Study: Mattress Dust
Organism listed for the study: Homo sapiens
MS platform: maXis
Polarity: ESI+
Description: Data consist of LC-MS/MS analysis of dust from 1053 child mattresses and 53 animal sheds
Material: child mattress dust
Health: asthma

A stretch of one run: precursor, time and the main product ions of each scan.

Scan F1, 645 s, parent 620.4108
Masse 133.0848 Int. 3 | Masse 144.0749 Int. 3 | Masse 188.1058 Int. 2 | Masse 540.0085 Int. 2 | Masse 617.4456 Int. 4 | Masse 618.4640 Int. 3 | Masse 620.4110 Int. 100

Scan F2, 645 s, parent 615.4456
Masse 133.0855 Int. 5 | Masse 144.0795 Int. 6 | Masse 166.0893 Int. 8 | Masse 177.1152 Int. 9 | Masse 377.2198 Int. 4 | Masse 613.4380 Int. 5 | Masse 615.4446 Int. 100

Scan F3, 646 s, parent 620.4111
Masse 133.0870 Int. 2 | Masse 144.0779 Int. 3 | Masse 166.0884 Int. 4 | Masse 188.1021 Int. 2 | Masse 377.2159 Int. 1 | Masse 540.0121 Int. 1 | Masse 617.4525 Int. 4 | Masse 620.4113 Int. 100

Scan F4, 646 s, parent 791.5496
Masse 791.5481 Int. 100

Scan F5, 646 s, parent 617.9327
Masse 133.0870 Int. 37 | Masse 144.0773 Int. 60 | Masse 166.0909 Int. 32 | Masse 177.1107 Int. 25 | Masse 188.1012 Int. 24 | Masse 221.1397 Int. 34 | Masse 333.1912 Int. 23 | Masse 615.4420 Int. 100

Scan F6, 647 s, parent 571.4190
Masse 571.4178 Int. 100

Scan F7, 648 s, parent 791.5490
Masse 184.0712 Int. 3 | Masse 791.5489 Int. 100

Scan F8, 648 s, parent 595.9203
Masse 102.0679 Int. 54 | Masse 133.0861 Int. 100 | Masse 144.0780 Int. 57 | Masse 177.1112 Int. 98 | Masse 333.1892 Int. 79 | Masse 377.2123 Int. 86 | Masse 419.2216 Int. 46 | Masse 421.2348 Int. 63 | Masse 569.3177 Int. 46

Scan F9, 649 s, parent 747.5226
Masse 743.5694 Int. 1 | Masse 747.5225 Int. 100

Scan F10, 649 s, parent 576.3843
Masse 133.0861 Int. 3 | Masse 144.0771 Int. 3 | Masse 166.0900 Int. 2 | Masse 177.1117 Int. 4 | Masse 377.2137 Int. 2 | Masse 576.3828 Int. 100

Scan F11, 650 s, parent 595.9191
Masse 144.0756 Int. 100 | Masse 177.1100 Int. 58

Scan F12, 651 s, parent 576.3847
Masse 133.0888 Int. 3 | Masse 144.0785 Int. 2 | Masse 177.1134 Int. 3 | Masse 397.3224 Int. 2 | Masse 569.3159 Int. 2 | Masse 574.4225 Int. 2 | Masse 576.3840 Int. 100

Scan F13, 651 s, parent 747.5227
Masse 747.5231 Int. 100

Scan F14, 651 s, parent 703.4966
Masse 703.4974 Int. 100

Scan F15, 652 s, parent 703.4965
Masse 702.4485 Int. 1 | Masse 703.3592 Int. 1 | Masse 703.4969 Int. 100

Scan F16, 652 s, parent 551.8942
Masse 133.0869 Int. 100 | Masse 144.0767 Int. 75 | Masse 177.1125 Int. 72 | Masse 188.1033 Int. 54 | Masse 205.0012 Int. 38 | Masse 221.1380 Int. 38 | Masse 377.2162 Int. 73 | Masse 419.2222 Int. 39 | Masse 421.2411 Int. 45 | Masse 525.2910 Int. 46

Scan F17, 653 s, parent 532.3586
Masse 133.0858 Int. 5 | Masse 144.0783 Int. 3 | Masse 525.2861 Int. 4 | Masse 532.3580 Int. 100

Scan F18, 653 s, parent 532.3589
Masse 133.0864 Int. 4 | Masse 144.0767 Int. 2 | Masse 166.0889 Int. 3 | Masse 177.1133 Int. 3 | Masse 221.1385 Int. 2 | Masse 375.1969 Int. 2 | Masse 395.2188 Int. 2 | Masse 481.2613 Int. 2 | Masse 525.2928 Int. 2 | Masse 532.3577 Int. 100

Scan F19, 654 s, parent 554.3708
Masse 255.2304 Int. 5 | Masse 554.3710 Int. 100

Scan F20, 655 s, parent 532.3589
Masse 133.0888 Int. 2 | Masse 144.0768 Int. 3 | Masse 166.0870 Int. 3 | Masse 177.1110 Int. 3 | Masse 377.2080 Int. 3 | Masse 395.2193 Int. 5 | Masse 481.2566 Int. 2 | Masse 525.2922 Int. 4 | Masse 532.3582 Int. 100

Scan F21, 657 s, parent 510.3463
Masse 133.0865 Int. 3 | Masse 144.0783 Int. 2 | Masse 166.0908 Int. 2 | Masse 177.1167 Int. 2 | Masse 221.1395 Int. 2 | Masse 377.2157 Int. 2 | Masse 481.2610 Int. 2 | Masse 510.3456 Int. 100

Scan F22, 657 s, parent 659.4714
Masse 659.4711 Int. 100

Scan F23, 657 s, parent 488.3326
Masse 177.1121 Int. 4 | Masse 435.2355 Int. 4 | Masse 485.3809 Int. 4 | Masse 486.3792 Int. 5 | Masse 488.3336 Int. 100

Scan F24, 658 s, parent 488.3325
Masse 481.2616 Int. 5 | Masse 485.3807 Int. 4 | Masse 486.3837 Int. 3 | Masse 488.3320 Int. 100

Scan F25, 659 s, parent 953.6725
Masse 953.6748 Int. 100

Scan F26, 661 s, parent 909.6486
Masse 909.5257 Int. 1 | Masse 909.6486 Int. 100

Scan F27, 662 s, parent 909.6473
Masse 909.6475 Int. 100

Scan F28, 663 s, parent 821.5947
Masse 821.5949 Int. 100

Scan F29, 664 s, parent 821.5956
Masse 431.1786 Int. 1 | Masse 821.5955 Int. 100

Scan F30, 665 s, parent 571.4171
Masse 280.2648 Int. 5 | Masse 571.4167 Int. 100
